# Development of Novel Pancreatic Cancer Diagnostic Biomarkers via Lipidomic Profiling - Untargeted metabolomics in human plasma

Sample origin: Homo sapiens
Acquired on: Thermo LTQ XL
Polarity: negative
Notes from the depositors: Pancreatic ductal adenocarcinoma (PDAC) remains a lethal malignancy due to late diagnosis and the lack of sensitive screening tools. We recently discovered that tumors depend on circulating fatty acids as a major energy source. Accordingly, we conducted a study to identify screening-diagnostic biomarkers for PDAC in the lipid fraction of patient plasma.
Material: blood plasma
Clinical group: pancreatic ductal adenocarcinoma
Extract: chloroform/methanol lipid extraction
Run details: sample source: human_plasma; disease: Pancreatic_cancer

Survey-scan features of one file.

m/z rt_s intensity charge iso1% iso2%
265.147 160 2.7e5 - - -
233.154 165 4.4e4 - - -
162.982 169 3.5e4 - - -
242.942 169 7.9e4 - - -
239.164 173 3.6e4 - - -
180.972 174 2.3e5 - - -
112.985 174 1.1e6 - - -
306.918 174 8.4e4 - - -
405.227 176 6.7e4 - - -
395.198 176 5.7e4 - - -
311.167 179 8.0e4 - - -
317.211 182 4.7e4 - - -
391.295 189 4.5e6 1 24 3
427.271 189 6.4e5 1 25 33
459.282 189 3.2e5 - - -
449.253 189 1.6e5 - - -
395.197 193 2.3e5 - - -
405.226 193 1.8e5 - - -
325.183 193 1.0e5 - - -
104.954 193 7.3e4 - - -
397.195 193 7.0e4 - - -
293.211 194 2.2e5 - - -
311.221 195 2.1e5 - - -
295.226 195 1.8e5 - - -
379.208 195 7.7e4 - - -
250.144 196 4.4e5 1 14 -
154.974 199 3.8e4 - - -
343.226 200 2.2e5 1 23 -
407.143 200 8.4e4 - - -
317.211 200 7.6e4 - - -
306.918 200 6.0e4 - - -
170.944 200 5.8e4 - - -
364.259 203 1.3e5 - - -
313.141 203 1.1e5 - - -
323.170 204 1.7e5 - - -
320.230 204 3.7e4 - - -
248.959 206 2.2e5 - - -
339.198 206 1.2e5 - - -
316.946 206 1.0e5 - - -
297.242 206 7.1e4 - - -
345.242 209 5.1e4 - - -
313.237 210 5.5e4 - - -
485.280 213 5.8e4 - - -
449.253 213 4.9e4 - - -
512.297 214 1.4e5 - - -
586.312 214 1.4e5 1 28 -
157.011 214 3.3e4 - - -
319.227 218 5.5e5 1 20 -
387.214 218 9.6e4 - - -
562.313 218 3.4e4 - - -
317.211 221 2.7e5 1 22 -
489.258 221 4.0e4 - - -
473.281 222 2.1e5 1 30 -
378.240 222 7.2e4 - - -
538.313 223 2.6e5 1 25 -
157.011 224 3.6e4 - - -
341.211 225 1.1e5 - - -
249.148 227 8.6e4 - - -
364.259 228 4.3e5 1 20 -
612.328 229 2.1e5 1 32 -
349.240 229 7.4e4 - - -
588.327 230 5.2e5 1 31 -
524.275 230 3.0e5 1 30 -
526.312 230 7.0e4 - - -
599.317 230 5.3e4 - - -
500.275 232 2.7e5 1 26 -
295.227 232 5.5e4 - - -
564.328 233 1.3e6 1 30 5
554.299 233 5.9e4 - - -
476.276 234 2.5e5 1 24 -
632.315 234 5.8e4 - - -
395.257 235 5.6e4 - - -
552.328 237 2.5e4 - - -
157.011 238 3.4e4 - - -
379.232 239 8.7e4 - - -
614.343 239 3.2e4 - - -
248.959 240 8.1e4 - - -
450.295 240 5.7e4 - - -
316.946 240 2.9e4 - - -
102.957 240 2.5e4 - - -
590.343 242 9.9e4 - - -
91.004 242 3.5e4 - - -
566.343 242 9.2e4 - - -
608.315 242 6.4e4 - - -
271.226 243 6.4e4 - - -
531.303 243 3.5e4 - - -
540.328 245 3.7e6 1 28 5
480.307 245 6.6e4 - - -
115.159 245 2.7e4 - - -
145.748 245 2.4e4 - - -
154.974 245 6.7e4 - - -
102.975 245 5.2e4 - - -
128.975 246 3.1e4 - - -
532.296 246 2.9e4 - - -
452.276 247 2.9e5 1 23 -
530.299 247 1.1e5 - - -
218.971 248 3.7e4 - - -
172.966 248 2.6e4 - - -
566.343 250 1.2e6 1 29 6
297.242 250 1.3e5 - - -
556.315 250 5.3e4 - - -
634.330 251 5.1e4 - - -
478.292 252 1.4e5 1 21 -
301.216 253 2.5e5 1 23 -
271.226 254 8.7e5 1 17 -
339.214 254 1.2e5 - - -
378.165 254 4.3e4 - - -
269.211 255 6.1e4 - - -
293.174 255 3.6e4 - - -
387.192 255 4.9e4 - - -
361.192 255 4.7e4 - - -
277.216 256 1.6e5 - - -
524.333 257 1.5e5 - - -
436.281 257 1.4e5 - - -
465.338 257 8.6e4 - - -
419.300 257 8.1e4 - - -
407.264 258 4.2e4 - - -
297.242 258 1.6e5 - - -
554.344 260 1.4e5 1 29 -
370.294 261 6.0e4 - - -
427.189 261 4.1e4 - - -
180.972 262 1.3e5 - - -
248.959 262 1.2e5 - - -
253.216 262 7.2e4 - - -
462.297 262 6.5e4 - - -
363.191 262 6.2e4 - - -
316.946 262 4.7e4 - - -
337.192 262 4.5e4 - - -
112.985 262 7.4e5 - - -
526.349 262 9.5e4 - - -
293.174 262 4.1e4 - - -
479.354 263 1.3e5 1 31 -
327.231 264 2.2e6 1 24 2
395.218 264 1.5e5 - - -
283.242 264 1.2e5 - - -
745.607 265 1.2e5 1 44 -
569.363 265 6.4e4 - - -
628.321 266 1.8e5 1 34 -
669.576 267 1.4e5 1 40 -
303.232 269 1.1e6 1 22 -
371.218 269 6.9e4 - - -
465.302 270 8.3e5 1 30 -
349.261 270 1.7e5 - - -
359.290 270 3.3e5 - - -
493.369 270 1.5e5 - - -
396.216 271 1.4e5 - - -
325.237 271 1.2e5 - - -
439.377 271 9.5e4 - - -
279.231 271 9.9e5 1 18 -
299.258 271 2.7e5 - - -
389.207 271 2.0e5 - - -
368.315 271 1.2e5 - - -
380.315 271 1.1e5 - - -
596.331 271 1.0e5 - - -
568.359 272 7.9e5 1 28 -
363.208 273 3.2e5 - - -
480.307 273 4.6e5 1 24 -
329.247 274 6.0e5 1 21 -
453.204 274 9.0e4 - - -
479.372 274 7.2e4 - - -
525.377 274 6.6e4 - - -
409.280 276 9.0e4 - - -
394.330 277 3.2e4 - - -
507.385 277 2.7e4 - - -
218.971 278 2.6e4 - - -
162.982 278 1.7e4 - - -
313.237 280 3.2e4 - - -
157.011 280 2.2e4 - - -
367.245 282 2.8e4 - - -
299.258 283 2.9e5 - - -
626.341 283 9.4e4 - - -
327.289 284 7.0e4 - - -
596.331 285 6.9e5 1 35 -
580.337 285 1.2e5 - - -
464.312 285 9.6e4 - - -
441.393 285 2.3e5 - - -
297.242 285 1.7e5 - - -
293.174 285 5.1e4 - - -
255.232 286 1.8e5 - - -
365.207 286 1.6e5 - - -
305.247 286 1.3e5 - - -
447.331 286 1.3e5 - - -
112.985 286 1.0e6 - - -
180.972 286 1.9e5 - - -
339.208 286 1.7e5 - - -
493.334 286 7.7e4 - - -
248.959 287 1.5e5 - - -
316.946 287 6.0e4 - - -
325.273 288 5.2e5 1 21 -
331.262 290 2.7e5 1 24 -
391.223 290 1.4e5 - - -
409.366 290 7.2e4 - - -
139.007 290 4.9e4 - - -
365.223 291 2.2e5 - - -
421.367 291 7.1e4 - - -
281.247 291 1.3e6 1 19 -
327.253 291 2.1e5 - - -
563.501 291 5.5e4 - - -
349.234 292 4.7e4 - - -
425.362 292 9.5e4 - - -
